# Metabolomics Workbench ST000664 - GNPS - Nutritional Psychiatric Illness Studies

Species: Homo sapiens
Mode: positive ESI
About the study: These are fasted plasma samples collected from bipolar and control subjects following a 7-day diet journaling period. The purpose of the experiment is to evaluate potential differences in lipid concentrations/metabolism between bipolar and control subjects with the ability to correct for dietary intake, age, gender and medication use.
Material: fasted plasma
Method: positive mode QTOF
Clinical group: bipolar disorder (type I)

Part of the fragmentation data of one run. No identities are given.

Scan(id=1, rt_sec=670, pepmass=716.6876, msms={59.062: 191, 147.117: 21, 184.069: 32, 369.354: 278, 370.359: 157, 511.383: 27, 609.255: 58, 648.534: 15, 648.574: 90, 657.637: 30, 657.653: 91, 675.594: 15, 699.599: 78, 716.691: 999})

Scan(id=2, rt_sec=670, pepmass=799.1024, msms={217.018: 737, 393.034: 36, 411.045: 999, 538.472: 15, 587.066: 39, 605.076: 402, 799.107: 206})

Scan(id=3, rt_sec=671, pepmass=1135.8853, msms={116.967: 52, 195.036: 774, 196.039: 8, 941.841: 25, 1057.713: 12, 1119.012: 28, 1119.046: 71, 1135.875: 999})

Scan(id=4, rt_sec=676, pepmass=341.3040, msms={59.063: 34, 79.054: 21, 91.058: 22, 95.087: 31, 105.069: 24, 152.063: 61, 165.065: 71, 171.056: 69, 217.022: 52, 229.034: 53, 247.051: 54, 259.068: 342, 285.279: 30, 341.307: 999})

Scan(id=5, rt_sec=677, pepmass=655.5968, msms={59.063: 470, 195.036: 7, 237.072: 16, 369.343: 20, 370.357: 40, 638.305: 40, 647.549: 219, 647.576: 13, 655.601: 999})

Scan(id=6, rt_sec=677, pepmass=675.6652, msms={360.351: 158, 640.625: 999, 658.635: 16, 675.664: 67})

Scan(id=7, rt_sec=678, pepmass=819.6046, msms={116.970: 39, 134.980: 14, 184.074: 31, 195.036: 999, 759.589: 10, 761.584: 139, 819.605: 402})

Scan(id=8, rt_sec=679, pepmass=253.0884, msms={59.063: 476, 88.938: 23, 114.952: 29, 116.968: 706, 134.978: 61, 152.990: 27, 159.014: 11, 195.036: 999, 253.089: 144})

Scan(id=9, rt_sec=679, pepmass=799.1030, msms={217.018: 539, 393.029: 15, 411.045: 999, 587.039: 11, 587.065: 24, 605.073: 396, 799.102: 218})

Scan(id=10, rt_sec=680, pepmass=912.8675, msms={259.050: 17, 607.571: 23, 608.566: 135, 608.622: 31, 609.574: 319, 610.487: 10, 610.572: 406, 610.610: 23, 611.579: 331, 613.881: 21, 628.518: 11, 833.513: 24, 835.554: 18, 912.878: 999})

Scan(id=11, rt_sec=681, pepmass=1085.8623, msms={116.970: 45, 195.036: 852, 284.298: 10, 433.246: 16, 786.762: 215, 804.769: 23, 965.872: 9, 991.850: 28, 1003.837: 11, 1068.956: 9, 1069.024: 404, 1085.861: 999})

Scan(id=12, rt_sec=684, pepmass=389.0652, msms={116.968: 225, 134.978: 39, 152.991: 16, 195.036: 999, 329.008: 15, 371.053: 207, 389.063: 70})

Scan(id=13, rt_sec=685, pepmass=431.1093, msms={116.967: 169, 134.979: 32, 152.986: 15, 195.035: 670, 237.082: 999, 373.130: 12, 413.113: 17, 431.110: 102})

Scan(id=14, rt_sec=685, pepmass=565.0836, msms={116.969: 20, 159.016: 10, 195.035: 249, 268.943: 19, 286.970: 15, 294.996: 10, 310.997: 61, 329.006: 145, 353.041: 49, 371.053: 999, 565.081: 81})

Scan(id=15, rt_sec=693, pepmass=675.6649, msms={360.351: 163, 640.627: 999, 658.637: 22, 675.665: 84})

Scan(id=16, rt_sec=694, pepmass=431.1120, msms={116.969: 170, 134.978: 31, 152.990: 15, 195.035: 717, 237.084: 999, 431.114: 71})

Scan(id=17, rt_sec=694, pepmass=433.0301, msms={134.981: 44, 186.990: 52, 195.037: 189, 196.047: 53, 197.039: 80, 217.020: 217, 237.085: 110, 238.086: 202, 238.999: 999, 239.087: 291, 268.994: 47, 345.062: 106, 347.955: 80, 433.035: 243})

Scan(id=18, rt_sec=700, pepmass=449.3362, msms={59.062: 655, 60.070: 29, 116.965: 34, 195.035: 160, 196.034: 55, 197.045: 51, 217.025: 47, 238.999: 30, 254.982: 53, 255.120: 73, 345.005: 34, 361.037: 35, 389.004: 60, 449.335: 999})

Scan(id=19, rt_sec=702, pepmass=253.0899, msms={59.063: 445, 88.937: 22, 114.952: 23, 116.968: 673, 134.979: 60, 152.989: 25, 193.003: 13, 195.036: 999, 253.091: 111})

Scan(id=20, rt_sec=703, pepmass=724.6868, msms={83.085: 17, 100.113: 252, 161.132: 17, 323.224: 69, 341.241: 42, 369.349: 578, 520.372: 16, 664.386: 18, 664.527: 189, 664.908: 24, 689.479: 18, 689.666: 24, 707.497: 61, 724.677: 999})

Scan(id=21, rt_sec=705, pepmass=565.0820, msms={116.967: 26, 195.035: 253, 268.949: 35, 310.997: 50, 329.006: 125, 353.043: 29, 371.054: 999, 565.085: 92})

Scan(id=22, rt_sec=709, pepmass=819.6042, msms={116.969: 35, 195.036: 999, 548.476: 11, 647.553: 71, 648.548: 13, 649.566: 11, 759.240: 14, 761.580: 102, 819.599: 373})

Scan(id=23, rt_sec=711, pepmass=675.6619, msms={360.351: 147, 640.627: 999, 658.637: 19, 675.664: 82})

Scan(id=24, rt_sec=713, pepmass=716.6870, msms={59.063: 261, 356.973: 31, 369.352: 40, 369.363: 17, 384.999: 9, 575.480: 39, 609.241: 27, 609.279: 13, 634.556: 27, 647.537: 35, 647.566: 120, 648.559: 99, 656.798: 21, 716.686: 999})

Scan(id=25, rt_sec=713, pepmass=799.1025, msms={217.018: 510, 393.035: 30, 411.046: 999, 587.060: 40, 605.074: 373, 799.103: 183})

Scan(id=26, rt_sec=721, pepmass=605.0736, msms={217.018: 999, 393.033: 10, 411.046: 851, 605.074: 106})

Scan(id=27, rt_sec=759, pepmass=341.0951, msms={59.063: 12, 146.061: 18, 152.062: 37, 165.068: 25, 171.056: 23, 215.025: 13, 228.091: 24, 229.040: 21, 247.053: 12, 259.065: 375, 265.060: 21, 285.276: 14, 314.092: 14, 341.099: 999})

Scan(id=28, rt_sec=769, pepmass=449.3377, msms={59.063: 999, 195.039: 85, 196.041: 63, 197.039: 32, 213.114: 40, 239.003: 94, 253.092: 32, 254.998: 54, 255.005: 22, 255.132: 32, 285.075: 31, 387.087: 67, 388.986: 67, 449.339: 683})

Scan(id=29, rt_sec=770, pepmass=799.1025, msms={217.017: 585, 393.034: 33, 411.046: 999, 587.065: 37, 605.075: 317, 799.101: 174})

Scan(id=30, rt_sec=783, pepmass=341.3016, msms={59.062: 42, 146.062: 26, 152.062: 75, 166.080: 26, 167.088: 35, 171.057: 74, 217.016: 49, 228.094: 49, 229.042: 40, 247.053: 45, 259.064: 942, 265.063: 55, 281.023: 30, 341.305: 999})

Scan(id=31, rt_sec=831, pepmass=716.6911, msms={59.062: 198, 369.356: 27, 575.501: 15, 609.249: 36, 627.267: 15, 631.596: 22, 634.555: 34, 647.561: 103, 648.540: 36, 648.561: 66, 648.585: 20, 681.484: 32, 699.481: 9, 716.687: 999})

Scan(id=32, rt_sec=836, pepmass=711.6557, msms={59.063: 161, 711.659: 999})

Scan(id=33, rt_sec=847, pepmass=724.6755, msms={55.059: 7, 83.087: 12, 100.112: 288, 323.226: 81, 324.230: 80, 337.038: 10, 341.240: 26, 342.236: 20, 379.256: 8, 398.251: 11, 663.533: 7, 664.523: 273, 707.523: 16, 724.679: 999})

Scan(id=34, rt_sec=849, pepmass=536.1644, msms={147.064: 67, 195.038: 92, 221.085: 90, 265.018: 54, 281.053: 599, 299.058: 86, 326.966: 109, 341.026: 71, 390.976: 65, 415.031: 123, 475.960: 144, 503.107: 277, 519.137: 138, 536.163: 999})

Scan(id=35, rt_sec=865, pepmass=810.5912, msms={184.073: 116, 523.476: 6, 537.483: 28, 551.505: 22, 627.531: 6, 647.558: 24, 648.561: 118, 725.557: 7, 748.498: 16, 750.508: 12, 751.508: 11, 751.546: 8, 751.586: 7, 810.596: 999})

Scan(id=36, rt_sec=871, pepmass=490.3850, msms={59.062: 14, 83.088: 29, 100.113: 455, 116.969: 93, 195.037: 730, 196.038: 278, 237.082: 999, 238.085: 959, 295.136: 93, 296.138: 310, 432.106: 215, 490.384: 719})

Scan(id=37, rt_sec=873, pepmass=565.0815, msms={116.967: 27, 195.035: 253, 268.947: 31, 310.997: 60, 329.008: 132, 353.043: 35, 371.054: 999, 371.158: 12})

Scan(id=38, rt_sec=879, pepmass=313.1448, msms={59.063: 70, 62.983: 40, 91.055: 818, 105.029: 159, 149.023: 999, 187.032: 83, 205.086: 274, 217.015: 54, 226.988: 160, 253.148: 49, 269.034: 197, 295.224: 40, 296.193: 48, 313.146: 413})

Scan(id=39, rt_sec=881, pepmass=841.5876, msms={217.017: 507, 647.553: 999, 781.466: 11, 783.575: 23, 841.584: 784})

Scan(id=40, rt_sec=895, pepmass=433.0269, msms={186.994: 54, 195.036: 108, 196.040: 42, 197.042: 50, 217.019: 107, 237.084: 51, 238.085: 57, 238.999: 999, 239.089: 164, 263.057: 43, 268.998: 79, 314.986: 49, 345.058: 55, 433.027: 386})

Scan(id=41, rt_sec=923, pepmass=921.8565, msms={59.062: 55, 647.546: 16, 648.573: 12, 685.448: 24, 836.617: 9, 836.683: 9, 861.532: 36, 861.563: 18, 921.856: 999})

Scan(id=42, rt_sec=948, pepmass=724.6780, msms={83.088: 27, 100.113: 263, 323.222: 163, 324.228: 91, 341.234: 57, 342.246: 30, 663.529: 30, 664.525: 396, 688.714: 18, 689.628: 20, 707.490: 25, 707.530: 27, 722.338: 18, 724.677: 999})

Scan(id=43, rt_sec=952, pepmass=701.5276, msms={104.992: 14, 179.003: 17, 184.079: 24, 329.252: 46, 581.545: 23, 601.503: 16, 603.521: 27, 608.568: 86, 617.570: 12, 619.525: 999, 641.354: 12, 641.497: 60, 641.547: 12, 701.525: 712})

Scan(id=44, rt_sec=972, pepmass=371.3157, msms={59.063: 245, 116.968: 471, 129.053: 32, 134.979: 46, 184.856: 48, 195.036: 999, 232.983: 51, 268.262: 58, 268.951: 120, 293.007: 57, 310.998: 158, 329.006: 265, 353.044: 85, 371.319: 93})

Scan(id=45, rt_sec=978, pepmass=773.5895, msms={105.029: 17, 149.019: 11, 184.073: 37, 329.241: 214, 403.282: 69, 647.557: 17, 669.541: 999, 773.587: 555})

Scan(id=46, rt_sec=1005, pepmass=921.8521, msms={59.063: 59, 647.563: 14, 685.432: 22, 836.660: 37, 836.717: 12, 861.550: 21, 861.586: 41, 861.618: 45, 921.859: 999})

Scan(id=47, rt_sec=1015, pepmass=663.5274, msms={323.224: 7, 383.133: 14, 439.199: 30, 469.331: 7, 495.266: 104, 551.327: 83, 607.390: 101, 663.530: 999})

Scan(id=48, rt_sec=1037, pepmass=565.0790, msms={116.968: 26, 195.036: 250, 268.948: 28, 310.998: 48, 329.007: 133, 353.044: 25, 371.054: 999, 565.083: 99})

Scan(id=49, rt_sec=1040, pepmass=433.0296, msms={195.037: 113, 217.018: 95, 221.006: 46, 238.087: 53, 238.999: 999, 239.088: 80, 262.980: 50, 263.051: 62, 269.000: 94, 303.005: 49, 314.984: 95, 345.056: 108, 347.959: 60, 433.028: 387})

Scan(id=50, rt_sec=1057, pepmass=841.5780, msms={217.017: 553, 647.556: 999, 737.435: 11, 783.576: 30, 841.583: 928})

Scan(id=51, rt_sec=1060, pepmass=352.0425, msms={59.063: 34, 146.873: 188, 148.889: 278, 190.938: 14, 195.036: 23, 232.982: 999, 250.993: 283, 269.000: 46, 291.976: 16, 292.021: 102, 293.004: 741, 311.015: 181, 335.277: 17, 352.041: 182})

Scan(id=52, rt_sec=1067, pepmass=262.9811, msms={82.998: 50, 101.009: 93, 101.951: 36, 104.993: 667, 142.978: 22, 143.019: 57, 143.054: 133, 161.067: 32, 180.979: 78, 203.076: 89, 203.111: 77, 204.977: 34, 220.967: 25, 262.981: 999})

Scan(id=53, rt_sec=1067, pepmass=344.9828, msms={59.062: 16, 104.993: 299, 138.959: 24, 180.980: 62, 181.012: 57, 199.027: 40, 225.008: 45, 241.069: 25, 262.982: 999, 263.061: 24, 285.055: 20, 302.975: 41, 328.084: 85, 344.985: 893})

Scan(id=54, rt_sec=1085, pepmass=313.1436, msms={59.067: 33, 91.056: 760, 118.087: 135, 119.092: 148, 149.024: 999, 176.937: 43, 205.086: 234, 212.060: 38, 234.890: 110, 239.070: 35, 252.900: 75, 294.864: 45, 294.907: 137, 313.144: 246})

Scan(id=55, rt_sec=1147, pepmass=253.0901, msms={59.063: 393, 88.938: 23, 114.952: 24, 116.968: 669, 134.979: 51, 152.988: 25, 195.036: 999, 253.089: 104})

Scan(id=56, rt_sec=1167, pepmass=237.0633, msms={88.938: 55, 98.976: 297, 114.953: 46, 116.968: 999, 134.979: 93, 152.988: 30, 158.996: 158, 159.033: 68, 177.007: 32, 177.042: 12, 194.095: 12, 195.036: 917, 219.021: 11, 219.054: 28})
